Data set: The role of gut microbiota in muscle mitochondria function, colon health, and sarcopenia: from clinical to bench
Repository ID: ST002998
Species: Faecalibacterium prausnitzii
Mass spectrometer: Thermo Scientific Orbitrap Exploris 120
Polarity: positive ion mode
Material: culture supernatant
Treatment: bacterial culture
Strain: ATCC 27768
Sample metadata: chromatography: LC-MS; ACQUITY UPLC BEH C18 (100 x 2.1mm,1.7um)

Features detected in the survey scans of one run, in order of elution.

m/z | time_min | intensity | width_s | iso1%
305.2 | 4.32 | 1.6e6 | 3 | -
377.2 | 4.32 | 1.5e6 | 4 | -
378.2 | 4.32 | 7.6e5 | 3 | -
808.4 | 4.32 | 5.4e5 | 5 | -
478.2 | 4.32 | 4.6e5 | 4 | -
357.7 | 4.32 | 3.0e5 | 3 | -
259.1 | 4.33 | 3.1e6 | 3 | -
641.3 | 4.33 | 2.4e6 | 3 | 27
1096.5 | 4.33 | 2.2e6 | 3 | 53
419.2 | 4.33 | 1.1e6 | 3 | 37
752.3 | 4.33 | 1.1e6 | 4 | 31
275.2 | 4.33 | 1.1e6 | 7 | -
376.2 | 4.33 | 7.3e5 | 5 | -
507.2 | 4.33 | 6.5e5 | 3 | -
534.3 | 4.33 | 5.9e5 | 5 | -
343.2 | 4.33 | 5.5e5 | 9 | -
395.2 | 4.33 | 5.5e5 | 3 | -
563.3 | 4.33 | 4.2e5 | 4 | -
1118.5 | 4.33 | 4.1e5 | 3 | -
459.7 | 4.33 | 4.0e5 | 4 | -
291.2 | 4.33 | 3.7e5 | 4 | -
426.2 | 4.33 | 3.1e5 | 4 | -
434.2 | 4.33 | 3.1e5 | 5 | -
704.9 | 4.33 | 2.6e5 | 4 | -
707.3 | 4.33 | 2.4e5 | 4 | -
693.2 | 4.34 | 2.0e6 | 3 | 31
598.3 | 4.34 | 1.8e6 | 4 | -
504.3 | 4.34 | 1.1e6 | 3 | -
233.1 | 4.34 | 1.0e6 | 3 | -
566.3 | 4.34 | 9.7e5 | 4 | 25
498.3 | 4.34 | 9.5e5 | 6 | -
175.1 | 4.34 | 9.3e5 | 9 | -
354.2 | 4.34 | 7.6e5 | 3 | -
550.2 | 4.34 | 7.2e5 | 3 | -
109.0 | 4.34 | 6.4e5 | 3 | -
696.4 | 4.34 | 6.3e5 | 4 | -
440.7 | 4.34 | 5.7e5 | 3 | -
459.3 | 4.34 | 5.3e5 | 3 | -
659.3 | 4.34 | 4.5e5 | 4 | -
301.1 | 4.34 | 4.4e5 | 3 | -
727.4 | 4.34 | 4.4e5 | 4 | -
240.6 | 4.34 | 3.8e5 | 3 | -
704.4 | 4.34 | 3.0e5 | 5 | 46
537.3 | 4.34 | 2.8e5 | 19 | -
637.8 | 4.34 | 2.5e5 | 3 | -
249.6 | 4.34 | 2.4e5 | 6 | -
515.3 | 4.34 | 2.3e5 | 5 | -
738.4 | 4.35 | 2.1e6 | 4 | 36
380.2 | 4.35 | 1.7e6 | 5 | 14
738.9 | 4.35 | 1.6e6 | 4 | 16
407.2 | 4.35 | 1.1e6 | 5 | -
136.6 | 4.35 | 1.0e6 | 4 | -
528.2 | 4.35 | 9.2e5 | 5 | 23
639.3 | 4.35 | 8.0e5 | 3 | 22
637.3 | 4.35 | 7.0e5 | 3 | -
417.2 | 4.35 | 6.7e5 | 3 | -
334.1 | 4.35 | 5.7e5 | 5 | -
542.3 | 4.35 | 4.8e5 | 3 | -
438.2 | 4.35 | 4.6e5 | 9 | -
418.2 | 4.35 | 4.4e5 | 5 | -
243.0 | 4.35 | 3.6e5 | 3 | -
427.2 | 4.35 | 2.6e5 | 5 | -
283.0 | 4.35 | 2.5e5 | 4 | -
701.3 | 4.35 | 2.5e5 | 4 | -
781.9 | 4.35 | 2.2e5 | 5 | 74
435.2 | 4.36 | 3.2e6 | 3 | 14
533.2 | 4.36 | 2.0e6 | 3 | -
374.2 | 4.36 | 1.8e6 | 3 | -
245.1 | 4.36 | 1.2e6 | 3 | -
492.8 | 4.36 | 1.0e6 | 5 | 26
310.2 | 4.36 | 7.1e5 | 3 | -
562.2 | 4.36 | 5.7e5 | 5 | -
493.3 | 4.36 | 4.4e5 | 5 | -
796.3 | 4.36 | 4.2e5 | 3 | 39
83.1 | 4.36 | 3.3e5 | 3 | -
819.4 | 4.36 | 3.2e5 | 3 | -
325.1 | 4.36 | 2.8e5 | 5 | -
290.1 | 4.36 | 2.7e5 | 5 | -
253.1 | 4.36 | 2.4e5 | 3 | -
263.1 | 4.37 | 2.7e6 | 5 | 11
363.2 | 4.37 | 1.4e6 | 3 | -
481.1 | 4.37 | 9.9e5 | 3 | 20
770.3 | 4.37 | 9.7e5 | 5 | 44
486.7 | 4.37 | 7.4e5 | 3 | -
219.1 | 4.37 | 6.7e5 | 3 | -
570.3 | 4.37 | 6.6e5 | 7 | 24
374.7 | 4.37 | 5.3e5 | 3 | -
535.2 | 4.37 | 3.8e5 | 5 | -
734.3 | 4.37 | 3.1e5 | 5 | -
813.4 | 4.37 | 3.1e5 | 2 | -
845.4 | 4.37 | 3.0e5 | 3 | -
663.8 | 4.37 | 3.0e5 | 5 | -
627.8 | 4.37 | 2.3e5 | 8 | -
730.9 | 4.38 | 1.4e6 | 5 | 32
731.4 | 4.38 | 1.1e6 | 3 | -
365.2 | 4.38 | 8.8e5 | 3 | -
527.2 | 4.38 | 8.4e5 | 3 | -
472.2 | 4.38 | 6.7e5 | 3 | -
653.1 | 4.38 | 5.9e5 | 3 | -
371.7 | 4.38 | 5.3e5 | 3 | -
